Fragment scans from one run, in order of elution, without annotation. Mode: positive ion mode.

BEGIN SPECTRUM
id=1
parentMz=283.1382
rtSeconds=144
            ProductMz    relative abundance
             281.1357                  1000
             243.2318                   322
             265.1381                   228
             129.0581                   222
             266.1488                   167
             197.0282                   161
             159.1411                   156
             231.0626                   156
             123.0358                   150
             143.0501                   144
             131.0467                   133
             151.0726                   133
             167.0041                   133
             266.9325                   133
             109.0990                   128
             135.0464                   128
             141.0949                   128
             167.1095                   128
             207.0349                   128
             237.1041                   128
             135.1180                   122
             183.1025                   122
             226.9884                   122
             244.0460                   122
             268.0772                   122
             277.0153                   122
             105.0705                   117
             120.0786                   117
             201.1861                   117
             225.0245                   117
             249.1071                   117
             265.0679                   117
             105.0379                   111
             107.0588                   111
             125.0954                   111
             147.0805                   111
END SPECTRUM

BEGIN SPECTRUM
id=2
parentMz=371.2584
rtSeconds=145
            ProductMz    relative abundance
             133.0857                  1000
             177.1129                   750
             221.1373                   133
             283.1707                   128
             175.0962                   105
             327.2039                   102
             265.1606                    90
             298.1019                    77
             179.0304                    72
             252.0847                    72
             270.0341                    72
             369.1406                    72
             180.1335                    69
              89.0607                    64
             134.0871                    64
             158.0318                    61
             209.0769                    61
             255.0895                    61
             351.2017                    61
             147.0105                    59
             178.1161                    59
             276.1060                    59
             142.0649                    56
             161.0153                    56
             243.0313                    56
             246.1316                    56
             277.0815                    56
             309.1904                    56
             355.1139                    56
              93.0690                    54
             131.0723                    54
             137.0572                    54
             239.1526                    54
             243.2639                    54
             161.1176                    51
             250.1060                    51
END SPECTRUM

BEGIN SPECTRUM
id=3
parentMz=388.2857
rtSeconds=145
            ProductMz    relative abundance
             371.2281                  1000
             133.0855                   468
             177.1113                   262
             372.2307                   207
             265.1630                    80
             221.1366                    78
             327.1999                    75
             283.1732                    72
             353.2148                    37
             134.0885                    35
END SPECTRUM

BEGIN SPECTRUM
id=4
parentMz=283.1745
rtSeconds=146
            ProductMz    relative abundance
             265.1396                  1000
             149.1325                   370
             171.9845                   340
             151.0365                   290
             147.1239                   240
             128.0707                   230
             179.0996                   230
             165.0596                   220
             181.1410                   220
             221.1224                   220
             247.2383                   220
             267.1405                   220
             271.1069                   220
             206.0262                   210
             244.2355                   210
             257.0431                   210
             264.2399                   210
             125.0265                   200
             125.9754                   200
             182.0869                   200
             232.0369                   200
             275.0795                   200
             142.0673                   190
             198.9980                   190
             232.9221                   190
             281.0985                   190
             281.1373                   190
             193.0885                   150
END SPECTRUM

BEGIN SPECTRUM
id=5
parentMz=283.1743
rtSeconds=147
            ProductMz    relative abundance
             281.1336                  1000
             265.1393                   809
             141.0515                   304
             143.0857                   235
             213.0806                   235
             281.1028                   235
             125.0993                   226
             148.9916                   217
             239.1228                   217
             137.0967                   209
             193.0793                   209
             108.0403                   200
             133.0596                   200
             141.0854                   191
             167.1480                   191
             183.1212                   191
             201.0704                   191
             249.1823                   191
             263.0516                   191
             266.0236                   191
             115.0747                   183
             123.0786                   183
             137.0222                   183
             219.0692                   183
             243.0746                   183
             209.1343                   174
             223.0869                   174
             225.0781                   174
             231.2076                   174
             266.1439                   174
             159.1009                   165
             166.0513                   165
             173.0944                   165
             205.0370                   165
             213.1619                   165
             213.9173                   165
END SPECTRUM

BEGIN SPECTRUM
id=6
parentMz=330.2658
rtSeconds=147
            ProductMz    relative abundance
             149.0588                  1000
             105.0322                   232
             171.1506                   142
             216.1069                    95
             312.1218                    79
             179.0649                    71
             208.0546                    71
             257.0844                    68
             150.0659                    65
             313.2047                    65
             120.0829                    60
             178.9612                    60
             286.9109                    60
             328.1259                    60
             115.0555                    57
             151.0690                    57
             189.0940                    57
             243.0467                    57
             251.0974                    57
             286.1738                    57
             136.0742                    55
             196.8663                    55
             201.0084                    55
             201.1437                    55
             315.1183                    55
             155.9814                    52
             178.0792                    52
             191.1392                    52
             201.1042                    52
             279.1571                    52
             299.0879                    52
             199.1440                    49
             231.1658                    49
             261.0972                    44
END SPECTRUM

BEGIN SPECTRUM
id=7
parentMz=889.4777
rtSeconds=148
            ProductMz    relative abundance
             265.1427                  1000
             445.2049                   329
             283.1501                   151
             193.0842                   133
             247.1348                   128
             187.1132                   116
             266.1466                   113
             284.1547                    85
             519.1628                    73
             211.1149                    70
             467.1913                    70
             225.0423                    65
             178.8602                    63
             298.1525                    63
             428.2073                    63
             763.2465                    63
             112.0449                    60
             145.1002                    60
             194.0822                    60
             324.0937                    60
             610.5179                    60
             849.6014                    60
             202.1291                    58
             255.0164                    58
             520.7043                    58
             148.0829                    55
             183.0621                    55
             305.1194                    55
             447.2190                    55
             169.1022                    53
             175.1462                    53
             317.0273                    53
              81.8977                    50
             177.1253                    50
             392.1407                    50
             483.1846                    50
END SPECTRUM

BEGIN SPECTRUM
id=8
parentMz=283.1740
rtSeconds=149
            ProductMz    relative abundance
             281.1360                  1000
             265.1408                   594
             266.1404                   259
             240.1632                   217
             105.0827                   189
             147.1190                   175
             247.2308                   175
             177.1094                   168
             209.0855                   168
             222.0309                   168
             260.0515                   168
             190.1290                   161
             257.0845                   161
             147.0813                   154
             223.1136                   154
             225.1527                   154
             114.0596                   147
             221.0484                   147
              91.0525                   140
             211.1000                   140
             122.0365                   133
             221.1193                   133
             222.1524                   133
             229.1239                   133
             244.2355                   133
             251.1279                   133
             266.0820                   133
             276.2150                   133
END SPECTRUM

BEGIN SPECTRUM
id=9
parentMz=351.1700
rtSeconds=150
            ProductMz    relative abundance
             205.0939                  1000
             193.0738                   931
             246.0816                   896
             285.1186                   896
             297.1722                   896
             151.0955                   862
             232.0913                   862
             257.1354                   827
             274.0645                   827
             331.1222                   827
             172.1018                   793
             349.2364                   793
             117.0368                   758
             128.0414                   758
             181.0574                   758
             184.0615                   758
             211.0884                   758
             275.0727                   758
             136.0772                   724
             161.0783                   724
             187.0054                   724
             321.1865                   724
             335.1941                   724
             341.1357                   724
             128.0009                   690
             171.0262                   690
             177.0512                   690
             179.0729                   690
             181.0845                   690
             194.9904                   690
             311.0689                   690
             325.0573                   690
             329.0703                   690
             335.1650                   690
             349.3446                   690
             107.0464                   655
END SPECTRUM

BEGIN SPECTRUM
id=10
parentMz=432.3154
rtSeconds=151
            ProductMz    relative abundance
             415.2535                  1000
             133.0859                   221
             177.1130                   207
             416.2552                   199
             221.1383                   143
             265.1655                    66
             327.2005                    64
             371.2238                    48
             417.2608                    40
             309.1888                    34
             303.0867                    33
END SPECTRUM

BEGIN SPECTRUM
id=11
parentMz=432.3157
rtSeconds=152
            ProductMz    relative abundance
             415.2539                  1000
             133.0859                   338
             177.1124                   217
             416.2577                   186
             221.1371                   133
             327.1999                    62
             371.2265                    59
             265.1617                    48
             417.2597                    39
             134.0894                    32
             309.1909                    32
             283.1747                    30
END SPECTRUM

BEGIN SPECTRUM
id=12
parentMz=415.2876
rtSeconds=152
            ProductMz    relative abundance
             133.0859                  1000
             177.1125                   555
             131.0709                   138
             221.1384                   138
             327.2048                   103
             134.0908                    93
             413.2489                    80
             371.2239                    74
             309.1875                    64
             307.1816                    54
             374.1032                    54
             243.1677                    52
             355.0576                    52
             250.0714                    50
             361.7088                    50
             391.0823                    50
             397.2486                    50
             120.8970                    49
             124.0325                    49
             175.1002                    49
             195.1259                    49
             266.1080                    47
             301.0719                    47
             312.8636                    47
             140.9792                    45
             167.0735                    45
             275.1157                    45
             114.0553                    43
             135.1019                    43
             155.0664                    43
             159.1135                    43
             207.1007                    43
             219.1154                    43
             233.1558                    43
             281.1274                    43
             286.1941                    43
END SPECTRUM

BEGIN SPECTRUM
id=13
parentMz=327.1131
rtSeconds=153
            ProductMz    relative abundance
             175.0362                  1000
             325.1610                   649
             176.0446                   396
             189.0584                   351
             205.0466                   336
             309.0725                   321
             285.2755                   313
             177.0531                   299
             217.0461                   283
             121.0654                   276
             325.2033                   224
             147.0429                   217
             259.0713                   209
             258.0801                   202
             293.1517                   202
             193.1236                   194
             207.0978                   194
             179.0623                   187
             212.1674                   187
             193.0767                   179
             228.0741                   179
             168.0799                   172
             171.0782                   172
             283.0936                   172
             116.0666                   164
             123.0378                   164
             149.0620                   164
             163.0349                   164
             219.2076                   164
             229.1227                   164
             233.1132                   164
             237.1837                   164
             251.0471                   164
             264.1978                   164
             325.1201                   164
             113.9938                   157
END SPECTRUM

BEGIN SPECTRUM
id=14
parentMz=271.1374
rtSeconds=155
            ProductMz    relative abundance
             247.0230                  1000
             211.1578                   867
             223.0602                   689
             153.0698                   578
             189.1296                   578
             224.0055                   556
             237.1156                   556
             127.0791                   533
             234.1192                   533
             253.2192                   511
             111.0809                   489
             159.0558                   489
             183.1025                   489
             215.9901                   489
             242.0868                   489
             244.0801                   489
             250.1060                   489
             269.1288                   489
             253.1433                   467
              99.0407                   445
             105.0379                   445
             107.0855                   445
             159.1121                   445
             149.0571                   422
             154.0554                   422
             165.1643                   422
             188.0865                   422
             197.1091                   422
             211.0769                   422
             229.0117                   422
             265.1391                   422
             267.0625                   422
             221.0581                   378
             207.0367                   356
END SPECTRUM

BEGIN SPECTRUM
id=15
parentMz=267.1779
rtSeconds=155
            ProductMz    relative abundance
             213.1112                  1000
             231.1225                   586
             265.1014                   350
             265.1401                   336
             221.1531                   300
             157.0891                   279
             247.0299                   257
             152.0604                   193
             250.1461                   193
             194.1501                   186
             245.0970                   186
             258.0641                   186
              95.0852                   179
             219.0545                   179
             220.0326                   179
             249.1396                   179
             113.0658                   171
             128.0414                   171
             151.0422                   171
             111.0809                   164
             177.0909                   164
             207.0950                   164
             229.9758                   164
             129.0898                   157
             181.0934                   157
             247.0839                   157
             123.0865                   150
             151.1179                   150
             171.1016                   150
             202.1093                   150
             224.0817                   150
             179.1368                   143
             233.0647                   143
             107.0485                   136
             130.0562                   136
             132.9955                   136
END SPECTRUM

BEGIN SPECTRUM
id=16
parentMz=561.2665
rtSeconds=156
            ProductMz    relative abundance
             387.1332                  1000
             231.0547                   412
             213.0423                   249
             195.0318                   242
             388.1355                   235
             249.0635                   199
             247.0209                   155
             391.1365                   137
             196.0371                   134
             389.1320                   134
             232.0519                   112
             197.0337                   108
             337.0997                   108
             209.1056                   101
             549.6061                   101
             127.0556                    97
             301.0980                    97
             389.2206                    94
             148.0853                    90
             171.0365                    90
             365.0876                    90
             392.7157                    90
             405.1519                    90
             136.0789                    87
             165.0160                    87
             222.9889                    87
             233.0434                    87
             525.1647                    87
             222.1198                    83
             250.0675                    83
             291.1260                    83
             343.0959                    83
             120.0524                    79
             137.0608                    79
             150.0565                    79
             309.1256                    79
END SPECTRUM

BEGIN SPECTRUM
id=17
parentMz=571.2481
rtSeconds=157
            ProductMz    relative abundance
             181.0494                  1000
             343.1015                   371
             337.1068                   352
             325.0954                   180
             182.0549                   127
             199.0563                   114
             153.0556                   108
             277.1104                    92
             319.1172                    90
             213.0438                    86
             365.1381                    81
             420.0889                    79
             200.0651                    77
             221.0779                    77
             283.0807                    77
             344.0986                    77
             241.0684                    73
             320.1160                    73
             338.1219                    73
             387.1313                    70
             167.0675                    64
             239.0887                    64
             166.0982                    62
             367.0755                    62
             569.2155                    62
             253.1084                    59
             296.1191                    57
             325.1289                    57
             447.7530                    57
             546.9849                    57
             169.1254                    55
             195.1027                    55
             235.0955                    55
             326.0920                    55
             472.1165                    55
             141.0476                    53
END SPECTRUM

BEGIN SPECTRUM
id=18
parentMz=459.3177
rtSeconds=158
            ProductMz    relative abundance
             133.0857                  1000
             177.1126                   529
             221.1372                   164
             371.2255                   116
             415.2547                   104
             265.1645                    81
             178.1141                    77
             327.1962                    72
             134.0887                    65
             175.0957                    62
             239.1506                    48
             309.1881                    46
             353.2149                    40
             283.1736                    31
END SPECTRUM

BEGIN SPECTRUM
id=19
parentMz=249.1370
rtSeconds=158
            ProductMz    relative abundance
             233.0723                  1000
             217.1432                   595
             163.0289                   541
             204.0775                   473
             215.1055                   419
             215.1317                   406
             235.1527                   406
             145.0858                   392
             183.0790                   378
             199.0736                   365
             241.1101                   365
             105.0358                   351
             133.0642                   351
             171.0739                   338
             182.0788                   338
             189.0927                   338
             211.1317                   338
             230.1133                   338
             231.1019                   338
             127.0264                   324
             133.1009                   324
             147.0466                   324
             161.0631                   324
             179.1101                   324
             111.0452                   311
             126.0468                   311
             145.0152                   311
             187.0761                   311
             189.0426                   311
             193.0600                   311
             235.0695                   311
             239.1228                   311
             247.1028                   311
             146.0742                   297
             171.1016                   297
             205.0872                   297
END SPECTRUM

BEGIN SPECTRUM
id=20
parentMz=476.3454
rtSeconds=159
            ProductMz    relative abundance
             459.2798                  1000
             133.0868                   384
             460.2817                   303
             177.1123                   270
             221.1373                   117
             371.2272                    74
             265.1633                    73
             461.2818                    60
             415.2519                    47
             178.1165                    35
             353.2186                    34
             416.2555                    33
             222.1474                    32
             239.1486                    32
             320.0975                    31
             327.2026                    30
END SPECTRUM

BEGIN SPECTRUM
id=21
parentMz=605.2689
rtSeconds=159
            ProductMz    relative abundance
             603.2110                  1000
             602.7122                   946
             602.2097                   691
             249.1142                   651
             250.1223                   578
             365.1348                   463
             521.1819                   383
             267.1194                   356
             521.6926                   275
             337.1104                   255
             167.0695                   222
             366.1336                   208
             252.0656                   201
             207.0948                   195
             211.1317                   188
             204.0843                   181
             227.1177                   181
             443.2291                   181
             478.2712                   181
             147.0732                   175
             160.0050                   175
             188.0755                   175
             205.0863                   175
             212.1065                   175
             267.1572                   175
             530.0377                   175
             129.0694                   168
             133.0894                   168
             187.0815                   168
             221.1322                   168
             296.0831                   168
             321.1308                   168
             324.0380                   168
             512.1777                   168
             193.0793                   161
             197.0755                   161
END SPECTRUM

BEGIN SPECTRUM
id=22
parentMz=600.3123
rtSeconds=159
            ProductMz    relative abundance
             249.1125                  1000
             267.1227                   557
             250.1138                   178
             251.1285                   108
             187.0767                    93
             268.1250                    82
             204.0794                    80
             159.0807                    63
             231.1006                    61
             219.0966                    56
             157.0659                    48
             129.0712                    46
             171.0789                    42
             205.0802                    41
             189.0883                    38
             521.1868                    36
             131.0845                    35
             203.0693                    34
             221.1201                    33
             143.0898                    31
             449.1129                    31
             145.0608                    31
END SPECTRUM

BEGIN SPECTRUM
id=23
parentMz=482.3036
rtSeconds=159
            ProductMz    relative abundance
             207.1031                  1000
             205.0888                   740
             321.1341                   620
             199.0427                   520
             239.1105                   520
             399.6533                   520
             417.1435                   520
             425.6619                   520
             136.0788                   480
             173.8984                   480
             186.0685                   480
             331.0895                   480
             380.6577                   480
             219.0979                   460
             247.0793                   460
             318.1256                   460
             324.0954                   460
             329.1207                   460
             112.9728                   440
             184.0757                   440
             255.1084                   440
             406.7400                   440
             433.1607                   440
             159.0382                   420
             166.0700                   420
             182.0519                   420
             401.1294                   420
             129.0739                   400
             157.0634                   400
             188.0809                   400
             231.1048                   400
             267.1522                   400
             283.0709                   400
             323.1493                   400
             330.1175                   400
             345.8229                   400
END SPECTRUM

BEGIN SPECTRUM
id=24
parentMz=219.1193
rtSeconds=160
            ProductMz    relative abundance
             189.0914                  1000
             201.0892                   603
             174.0690                   533
             128.0623                   389
             129.0706                   293
             155.0651                   262
             169.0672                   262
             217.1073                   262
             159.0790                   231
             145.0646                   218
             191.1082                   210
             116.0587                   205
             173.0780                   192
             115.0561                   162
             102.0450                   157
             175.0754                   148
             132.0561                   144
             103.0542                   135
             158.0693                   127
             162.0741                   127
             113.0616                   118
             161.0926                   118
             104.0599                   114
             124.9642                   114
             161.0595                   114
             187.0707                   114
             131.0498                   109
             147.0442                   105
             163.0728                   100
             184.1100                   100
             186.0723                   100
             190.0960                   100
             202.0980                   100
             119.0878                    96
             189.0448                    96
             191.0073                    96
END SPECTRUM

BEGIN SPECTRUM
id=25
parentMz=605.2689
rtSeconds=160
            ProductMz    relative abundance
             365.1400                  1000
             249.1113                   968
             602.7200                   889
             602.2127                   762
             261.1113                   714
             237.0887                   698
             250.1049                   666
             603.2213                   619
             406.1930                   539
             366.1419                   524
             281.1430                   460
             145.0690                   444
             323.1886                   444
             186.0848                   428
             162.0589                   413
             296.1687                   413
             486.1348                   413
             263.1220                   397
             521.1716                   397
             135.0487                   381
             166.0777                   381
             203.0651                   381
             209.1142                   381
             356.1636                   381
             403.0512                   381
             114.1063                   365
             131.0831                   365
             169.1280                   365
             235.1333                   365
             260.0706                   365
             355.1961                   365
             195.1126                   349
             205.0541                   349
             265.1414                   349
             297.2236                   349
             365.0251                   349
END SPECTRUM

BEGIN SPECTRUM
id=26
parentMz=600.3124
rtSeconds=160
            ProductMz    relative abundance
             249.1114                  1000
             267.1210                   464
             405.1927                   174
             187.0755                   166
             251.1250                   119
             337.1065                   109
             366.1370                    94
             283.1507                    91
             423.1918                    91
             268.1239                    85
             204.0778                    83
             250.1130                    79
             189.0925                    76
             167.0706                    63
             170.0722                    62
             191.0665                    59
             270.1404                    59
             188.0753                    55
             365.1287                    55
             141.0686                    54
             131.0867                    52
             217.0885                    51
             179.0622                    49
             504.1993                    48
             207.0949                    45
             233.1192                    45
             591.8367                    43
             199.0623                    42
             249.0348                    42
             159.0785                    40
             219.1028                    40
             265.1487                    40
             598.3167                    40
             453.1461                    39
             520.1699                    39
             521.6698                    39
END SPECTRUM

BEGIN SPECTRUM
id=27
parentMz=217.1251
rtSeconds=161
            ProductMz    relative abundance
             173.0809                  1000
             155.0701                   684
             111.0442                   249
             156.0746                   196
             174.0839                   196
             159.0801                   159
             129.0553                   151
             101.0599                   126
             189.0909                   120
             199.0963                   117
             105.0310                   109
             201.0893                   101
             122.0436                    75
             131.0672                    73
             199.0596                    73
             144.0635                    70
             201.0281                    70
              88.0627                    67
              98.9837                    67
             143.0572                    67
             176.0578                    67
             131.0491                    64
             153.0747                    64
             158.0743                    64
             169.0582                    64
             175.9655                    64
              93.0690                    61
             123.0446                    61
             177.0909                    61
             183.1036                    61
              89.0225                    59
             112.0427                    56
             119.0545                    56
             174.9935                    56
             128.0594                    53
             128.9858                    53
END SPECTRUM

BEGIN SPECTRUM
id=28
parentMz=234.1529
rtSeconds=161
            ProductMz    relative abundance
             217.1071                  1000
             173.0806                   338
             218.1109                   331
             155.0704                   183
             111.0435                   163
             199.0974                   163
             132.0775                    76
              95.0857                    71
             196.1416                    69
             123.1196                    66
             165.0620                    66
             149.0935                    64
             174.9330                    61
             179.1022                    61
             105.0340                    56
             151.0763                    56
             169.0557                    56
             175.0777                    56
             219.1082                    56
             223.0869                    56
             112.9855                    53
             159.0808                    53
             214.0833                    53
             215.0494                    53
             129.0554                    51
             145.0187                    51
             145.0594                    51
             174.0854                    51
             193.0462                    51
             112.0469                    48
             189.0899                    48
             193.0821                    48
             195.0654                    48
             163.0739                    46
END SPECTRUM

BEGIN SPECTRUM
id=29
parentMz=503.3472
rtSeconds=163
            ProductMz    relative abundance
             133.0860                  1000
             177.1122                   830
             221.1379                   290
             265.1663                   141
             459.2829                   102
             415.2530                    97
             134.0893                    79
             175.0941                    77
             371.2241                    68
             309.1909                    66
             178.1135                    52
             223.1495                    52
             131.0706                    50
             222.1423                    50
             327.2033                    48
             397.2382                    48
             239.1489                    47
             266.1726                    43
             283.1715                    37
             353.2172                    36
             460.2785                    33
              89.0608                    33
             117.0922                    31
END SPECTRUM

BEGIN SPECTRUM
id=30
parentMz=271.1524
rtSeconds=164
            ProductMz    relative abundance
             163.0295                  1000
             251.0822                   957
             189.0439                   855
             207.0547                   739
             126.0481                   522
             161.0657                   522
             233.0691                   522
             183.0841                   449
             253.1432                   435
             142.0341                   420
             255.1325                   420
             121.1004                   406
             185.0691                   377
             261.8566                   377
              98.0975                   362
             123.0799                   362
             186.0550                   362
             250.1202                   362
             131.0763                   348
             139.0486                   348
             195.1154                   348
             215.0530                   348
             249.1128                   348
             253.0737                   348
             110.0689                   333
             188.1001                   333
             216.1420                   333
             225.1497                   333
             228.1161                   333
             269.1435                   333
             202.0782                   319
             209.1315                   319
             231.0807                   319
             233.2195                   319
             249.0589                   319
             252.0878                   319
END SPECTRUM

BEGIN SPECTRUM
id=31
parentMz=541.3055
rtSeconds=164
            ProductMz    relative abundance
             181.0478                  1000
             509.9978                   758
             507.4930                   701
             219.0951                   644
             498.9966                   506
             337.1044                   391
             274.0778                   379
             442.1749                   356
             138.0319                   333
             232.0580                   287
             516.4933                   287
             173.0971                   276
             191.0705                   276
             301.1009                   276
             364.0875                   276
             343.1039                   264
             366.1467                   264
             498.2478                   264
             227.0902                   253
             228.9968                   253
             249.0035                   253
             290.0923                   253
             299.1498                   253
             446.1432                   253
             461.1514                   253
             518.9998                   253
             102.0496                   241
             153.0551                   241
             297.1277                   241
             349.1367                   241
             374.1109                   241
             490.0093                   241
             498.4964                   241
             139.0851                   230
             238.9508                   230
             281.1343                   230
END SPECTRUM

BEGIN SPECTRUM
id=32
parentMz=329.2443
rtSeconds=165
            ProductMz    relative abundance
             149.0595                  1000
             175.1160                   225
             285.2764                   207
             105.0327                   197
             294.1806                   146
              99.0411                   127
             223.0780                   122
             319.1443                   122
             327.1381                   122
             230.1506                   117
             231.1109                   117
             249.1576                   117
             268.0739                   117
             270.0863                   117
             273.1667                   117
             276.1026                   117
             283.0910                   117
             305.0877                   117
             155.0614                   113
             155.1071                   113
             166.0777                   113
             176.1264                   113
             293.1225                   113
             273.0944                   108
             313.0992                   108
             225.0900                   103
             253.0009                   103
             253.1243                   103
             269.1863                   103
             299.1188                   103
             313.1625                   103
             121.0632                    99
             151.0790                    99
             163.0730                    99
             168.0541                    99
             175.0356                    99
END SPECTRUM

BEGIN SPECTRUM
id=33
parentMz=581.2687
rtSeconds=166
            ProductMz    relative abundance
             403.1747                  1000
             401.1604                   906
             233.1165                   489
             337.1026                   452
             267.1571                   438
             265.1009                   209
             404.1743                   202
             365.1315                   197
             419.1680                   173
             402.1661                   161
             167.0716                    94
             323.1415                    80
             218.0938                    79
             173.0653                    72
             201.0919                    68
             287.0456                    66
             338.1081                    65
             339.1339                    65
             399.0891                    65
             405.1805                    63
             153.0522                    61
             187.0726                    61
             158.0725                    56
             400.1225                    54
             371.1503                    52
             220.0738                    51
             417.1531                    51
             579.2004                    51
             116.0687                    49
             181.0874                    49
             342.6798                    49
             420.1666                    49
             128.0571                    47
             217.0403                    47
             366.1374                    47
             403.2947                    47
END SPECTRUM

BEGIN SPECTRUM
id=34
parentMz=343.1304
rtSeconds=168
            ProductMz    relative abundance
             181.0496                  1000
             163.0748                   214
             182.0525                   138
             325.0906                   132
             199.0594                   100
             105.0333                    53
             155.0697                    43
             140.0464                    36
             326.0965                    36
             164.0768                    35
             127.0384                    34
             153.0563                    33
             145.0497                    32
END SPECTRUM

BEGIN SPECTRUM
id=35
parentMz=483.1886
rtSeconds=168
            ProductMz    relative abundance
             181.0497                  1000
             182.0509                   314
             231.0660                   243
             343.0974                   177
             325.0915                   136
             153.0542                   122
             171.0617                    99
             283.0879                    89
             140.0471                    86
             199.0592                    83
             138.0294                    79
             295.1432                    75
             203.0723                    71
             225.1110                    68
             249.0790                    63
             110.0366                    58
             326.0957                    51
             481.2626                    48
             143.0334                    46
             207.0641                    46
             127.0556                    43
             161.0607                    43
             163.0984                    43
             155.0615                    41
             284.2029                    41
             250.0844                    40
             123.0446                    38
             244.2728                    38
             369.7204                    38
             139.0394                    36
             146.0598                    36
             151.0426                    36
             391.1806                    36
             393.7094                    36
             109.0658                    35
             125.0563                    35
END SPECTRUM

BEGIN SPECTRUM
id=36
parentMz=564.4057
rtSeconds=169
            ProductMz    relative abundance
             547.3327                  1000
             548.3361                   260
             177.1118                   172
             133.0864                   170
             221.1384                   102
             549.3403                    73
             265.1627                    57
             309.1916                    41
             353.2148                    39
             310.1938                    31
             503.3051                    31
END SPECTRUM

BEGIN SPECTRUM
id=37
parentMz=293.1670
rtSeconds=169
            ProductMz    relative abundance
             233.0684                  1000
             161.0660                   760
             274.1657                   587
             291.1143                   587
             277.0947                   547
             285.1595                   520
             207.0539                   480
             145.0168                   467
             270.1649                   467
             190.0496                   453
             223.8241                   453
             177.1148                   427
             129.0288                   413
             251.0774                   400
             126.0424                   387
             191.1448                   387
              93.0710                   373
             169.1669                   373
             196.0804                   373
             222.0606                   373
             249.1197                   373
             259.0847                   373
             275.1406                   373
             110.0669                   360
             165.0775                   360
             241.1288                   360
             133.0895                   347
             155.1011                   347
             254.1485                   347
             178.1138                   333
             166.0932                   320
             171.0705                   320
             278.1034                   320
             279.0643                   320
             188.0977                   307
             286.1639                   307
END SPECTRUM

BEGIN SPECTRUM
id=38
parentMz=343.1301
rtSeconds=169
            ProductMz    relative abundance
             163.0750                  1000
             105.0340                   335
             181.0499                   166
             325.0939                   166
             164.0783                   110
             297.1108                    82
             267.1543                    80
             255.0578                    78
             341.1944                    78
             182.0507                    76
             199.0609                    74
             211.1145                    58
             223.1405                    58
             283.0811                    58
             222.0873                    56
             233.1528                    56
             200.0568                    54
             221.1165                    50
             298.6756                    50
             307.1852                    50
             171.0961                    48
             180.1122                    48
             181.1223                    48
             243.0066                    48
             133.1056                    46
             218.0865                    46
              97.0233                    44
             110.9762                    44
             128.0662                    44
             155.1086                    44
             201.0029                    44
             201.0621                    44
             309.0874                    44
             229.1414                    42
             236.0613                    42
             245.1158                    42
END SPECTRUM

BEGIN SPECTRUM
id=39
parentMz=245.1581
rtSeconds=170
            ProductMz    relative abundance
             189.1137                  1000
             171.1016                   871
             125.0955                   662
             227.1269                   453
             109.0990                   300
             153.0939                   248
              97.1003                   233
             135.0813                   219
             126.0982                   200
             193.1209                   200
             223.0900                   176
             113.0553                   148
             120.9670                   129
             139.0734                   129
             237.1440                   124
             187.0762                   119
             226.0338                   119
             154.0936                   114
             161.0935                   114
             207.1008                   114
             222.0458                   114
              97.0801                   110
             124.0391                   110
             181.1250                   110
             116.9723                   105
             117.0691                   105
             145.0428                   105
             181.0795                   105
             203.0745                   105
             207.1380                   105
             217.0991                   105
             219.0193                   105
              95.0863                   100
             111.0809                   100
             126.0335                   100
             126.0781                   100
END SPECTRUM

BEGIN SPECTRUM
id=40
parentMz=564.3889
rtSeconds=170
            ProductMz    relative abundance
             547.3313                  1000
             548.3345                   373
             133.0871                   249
             227.0582                   208
             177.1088                   182
             549.3393                   167
             263.0757                   139
             337.1031                   129
             221.1393                   124
             365.1324                   100
             561.1496                   100
             309.1852                    93
             371.2260                    84
             265.1694                    77
             482.2019                    69
             283.1748                    67
             219.1282                    65
             129.0988                    60
             178.1138                    60
             245.0665                    60
             281.1375                    60
             150.0688                    57
             187.0762                    57
             267.1893                    57
             480.4962                    57
              95.0514                    55
             202.0303                    55
             479.2070                    55
             169.1230                    53
             286.1471                    53
             310.2000                    53
             311.1913                    53
             373.6535                    53
             385.0660                    53
             514.9854                    53
             548.5116                    53
END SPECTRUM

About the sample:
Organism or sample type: Homo sapiens
MS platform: maXis
Material: skin swab
Project: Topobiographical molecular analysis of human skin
